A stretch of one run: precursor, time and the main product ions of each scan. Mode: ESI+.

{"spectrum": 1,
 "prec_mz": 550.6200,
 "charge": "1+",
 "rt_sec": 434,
 "peaks": [[64.9778, 69], [76.1049, 41], [87.0444, 67], [90.9767, 100], [298.3472, 60], [411.6652, 48], [528.7270, 58]]}

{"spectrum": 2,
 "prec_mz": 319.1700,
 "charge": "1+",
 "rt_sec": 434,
 "peaks": [[64.9777, 3], [80.9479, 8], [82.9449, 17], [147.0139, 2], [182.8946, 2], [184.8888, 25], [315.3261, 2], [319.1661, 100]]}

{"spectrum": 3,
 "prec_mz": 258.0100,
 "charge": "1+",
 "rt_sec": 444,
 "peaks": [[59.0607, 1], [62.9821, 2], [64.9778, 1], [80.9481, 9], [87.9770, 100], [90.9766, 7], [104.0082, 82], [105.0035, 10], [105.0103, 2], [107.9667, 1], [120.9870, 4], [122.9828, 2], [147.0138, 17], [148.0091, 5], [155.9643, 4], [190.0197, 24], [191.0144, 3]]}

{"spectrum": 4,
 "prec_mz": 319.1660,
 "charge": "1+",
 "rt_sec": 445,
 "peaks": [[59.0103, 1], [64.9777, 3], [73.9711, 2], [76.0104, 1], [79.8784, 1], [82.9450, 12], [90.9767, 3], [109.9133, 2], [126.0952, 1], [182.8948, 2], [184.8890, 27], [213.1139, 2], [231.9221, 2], [256.1351, 2], [306.8964, 2], [319.1660, 100]]}

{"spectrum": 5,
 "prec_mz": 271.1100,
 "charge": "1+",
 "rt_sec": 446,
 "peaks": [[64.9778, 3], [72.9360, 2], [86.9446, 2], [90.9766, 8], [124.0866, 9], [135.0028, 43], [148.0869, 15], [149.0594, 2], [149.0708, 13], [162.9977, 27], [184.8886, 9], [213.1131, 2], [225.1084, 2], [230.1400, 100], [231.1240, 52], [254.1707, 2], [254.2483, 2]]}

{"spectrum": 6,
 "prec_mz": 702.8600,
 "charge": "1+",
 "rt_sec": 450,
 "peaks": [[50.0699, 2], [59.0496, 5], [73.0287, 3], [79.0879, 2], [90.9767, 45], [133.9421, 2], [158.9642, 57], [219.0097, 2], [226.9517, 100], [227.9550, 4], [294.9386, 3], [352.1516, 2], [362.9260, 14], [413.4553, 3], [689.0107, 3]]}

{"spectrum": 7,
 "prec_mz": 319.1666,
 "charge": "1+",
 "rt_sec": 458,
 "peaks": [[64.9778, 2], [80.9479, 2], [82.9452, 10], [89.0228, 1], [90.9762, 2], [99.0375, 1], [182.8934, 2], [184.0234, 1], [184.8894, 17], [284.2291, 2], [319.1660, 100]]}

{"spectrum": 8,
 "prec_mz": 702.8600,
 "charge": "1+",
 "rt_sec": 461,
 "peaks": [[59.0494, 2], [90.9766, 56], [158.9641, 62], [226.9515, 100], [227.9550, 3], [294.9381, 3], [362.9265, 13], [430.9146, 2]]}

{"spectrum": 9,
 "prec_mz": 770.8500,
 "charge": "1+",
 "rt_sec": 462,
 "peaks": [[90.9766, 49], [158.9641, 57], [159.9673, 1], [226.9515, 100], [227.9548, 4], [294.9378, 4], [362.9262, 15], [430.9135, 5]]}

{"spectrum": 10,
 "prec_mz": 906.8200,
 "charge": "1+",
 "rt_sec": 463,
 "peaks": [[66.0675, 1], [67.0256, 2], [90.9767, 35], [120.8558, 2], [142.1387, 2], [158.9641, 47], [226.9515, 100], [258.2410, 2], [357.2271, 2], [362.9275, 21], [430.9119, 13], [514.8614, 2], [602.5101, 2], [639.6761, 2], [650.9513, 2]]}

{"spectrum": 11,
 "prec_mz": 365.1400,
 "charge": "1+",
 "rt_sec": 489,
 "peaks": [[57.0704, 9], [63.9508, 5], [90.9764, 22], [134.8201, 6], [246.1825, 6], [269.1736, 6], [365.1353, 100]]}

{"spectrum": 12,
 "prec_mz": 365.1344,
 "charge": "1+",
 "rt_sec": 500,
 "peaks": [[57.0703, 6], [73.0844, 7], [90.9765, 17], [131.9414, 7], [257.8726, 8], [339.1468, 7], [365.1370, 100]]}

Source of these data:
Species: Homo sapiens
Acquired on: Q Exactive
Run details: extract: ethanol-water (9:1); material: oral cavity swab; method: C18 reverse phase, positive ESI, Q Exactive; time: day 7
Tags: SEED, untargeted metabolomics, fecal
MassIVE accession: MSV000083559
